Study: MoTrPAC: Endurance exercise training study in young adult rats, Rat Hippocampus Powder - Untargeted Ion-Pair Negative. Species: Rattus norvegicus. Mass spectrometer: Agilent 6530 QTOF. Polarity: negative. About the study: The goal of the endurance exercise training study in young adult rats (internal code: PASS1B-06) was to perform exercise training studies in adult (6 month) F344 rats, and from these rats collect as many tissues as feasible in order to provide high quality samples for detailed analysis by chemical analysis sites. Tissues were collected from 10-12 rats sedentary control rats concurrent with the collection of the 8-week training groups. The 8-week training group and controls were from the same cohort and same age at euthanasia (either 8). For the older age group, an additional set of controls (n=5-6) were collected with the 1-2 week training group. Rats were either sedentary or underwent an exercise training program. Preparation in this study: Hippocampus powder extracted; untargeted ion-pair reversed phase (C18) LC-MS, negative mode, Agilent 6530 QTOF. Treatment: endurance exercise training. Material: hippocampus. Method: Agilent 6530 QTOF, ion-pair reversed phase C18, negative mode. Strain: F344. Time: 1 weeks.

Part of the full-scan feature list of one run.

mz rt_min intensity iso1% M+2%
545.276 14.70 1.8e3 - -
637.275 14.70 1.7e3 - -
991.998 14.70 1.3e3 - -
496.309 14.72 4.5e3 29 -
494.332 14.72 3.4e3 - -
706.271 14.72 2.9e3 - -
441.250 14.72 2.7e3 - -
390.311 14.72 1.6e3 - -
727.638 14.72 1.5e3 - -
727.588 14.72 1.4e3 - -
632.275 14.72 1.4e3 - -
553.326 14.72 1.4e3 - -
580.338 14.72 1.2e3 - -
1126.017 14.72 1.2e3 - -
1012.012 14.72 1.2e3 - -
298.155 14.72 1.1e3 - -
959.195 14.74 4.4e3 38 -
1044.171 14.74 3.4e3 54 -
494.295 14.74 3.2e3 - -
786.266 14.74 2.9e3 49 -
616.247 14.74 2.5e3 - -
667.624 14.74 1.7e3 - -
469.027 14.74 1.7e3 - -
528.471 14.74 1.4e3 - -
823.609 14.74 1.2e3 83 -
914.066 14.75 4.5e3 29 -
730.613 14.75 3.2e3 - -
1129.145 14.75 3.1e3 - -
930.157 14.75 2.6e3 - -
655.250 14.75 2.1e3 - -
846.182 14.75 1.7e3 - -
1159.520 14.75 1.5e3 - -
1106.020 14.75 1.1e3 - -
967.460 14.77 1.2e3 - -
632.242 14.84 1.3e3 - -
928.020 14.85 4.3e3 40 -
1068.535 14.85 4.1e3 39 -
826.408 14.85 3.5e3 53 -
507.236 14.85 2.8e3 - -
489.153 14.85 2.6e3 - -
840.126 14.85 2.6e3 - -
1148.567 14.85 2.4e3 77 -
1047.467 14.85 2.4e3 56 -
1153.503 14.85 2.3e3 - -
1030.130 14.85 2.2e3 - -
711.274 14.85 2.1e3 - -
673.307 14.85 1.9e3 - -
848.389 14.85 1.9e3 - -
408.159 14.85 1.9e3 - -
143.981 14.85 1.9e3 - -
522.264 14.85 1.7e3 - -
1039.960 14.85 1.6e3 - -
390.283 14.85 1.6e3 - -
1172.566 14.85 1.4e3 - -
836.443 14.85 1.4e3 - -
558.343 14.85 1.1e3 - -
1023.471 14.85 1.1e3 - -
1043.533 14.87 5.0e3 53 -
555.262 14.87 4.7e3 - -
860.189 14.87 4.2e3 40 -
953.422 14.87 3.9e3 48 28
945.162 14.87 3.3e3 - -
664.238 14.87 3.0e3 37 -
667.210 14.87 2.5e3 34 -
1128.504 14.87 2.2e3 54 -
1038.392 14.87 1.8e3 - -
497.278 14.87 1.8e3 - -
721.360 14.87 1.7e3 - -
1001.491 14.87 1.4e3 - -
574.125 14.87 1.4e3 - -
588.286 14.87 1.3e3 - -
854.432 14.87 1.1e3 - -
756.158 14.87 1.1e3 - -
552.289 14.89 3.8e3 - -
651.327 14.89 2.6e3 52 -
822.551 14.89 2.3e3 - -
495.262 14.89 1.9e3 - -
533.248 14.89 1.6e3 - -
412.133 14.89 1.4e3 - -
1010.067 14.89 1.3e3 - -
486.838 14.89 1.2e3 - -
476.243 14.89 1.2e3 - -
498.276 14.89 1.1e3 - -
1174.874 14.89 1.1e3 - -
665.045 14.90 4.8e3 29 -
578.292 14.90 4.7e3 49 -
834.987 14.90 3.7e3 34 -
750.016 14.90 3.5e3 26 -
591.347 14.90 3.1e3 - -
570.286 14.90 3.1e3 - -
297.131 14.90 3.1e3 - -
581.278 14.90 2.8e3 - -
1089.910 14.90 2.0e3 - -
1004.931 14.90 2.0e3 - -
467.277 14.90 1.8e3 - -
843.249 14.90 1.6e3 - -
491.286 14.90 1.5e3 - -
1127.297 14.90 1.5e3 - -
928.221 14.90 1.4e3 - -
468.993 14.90 1.3e3 - -
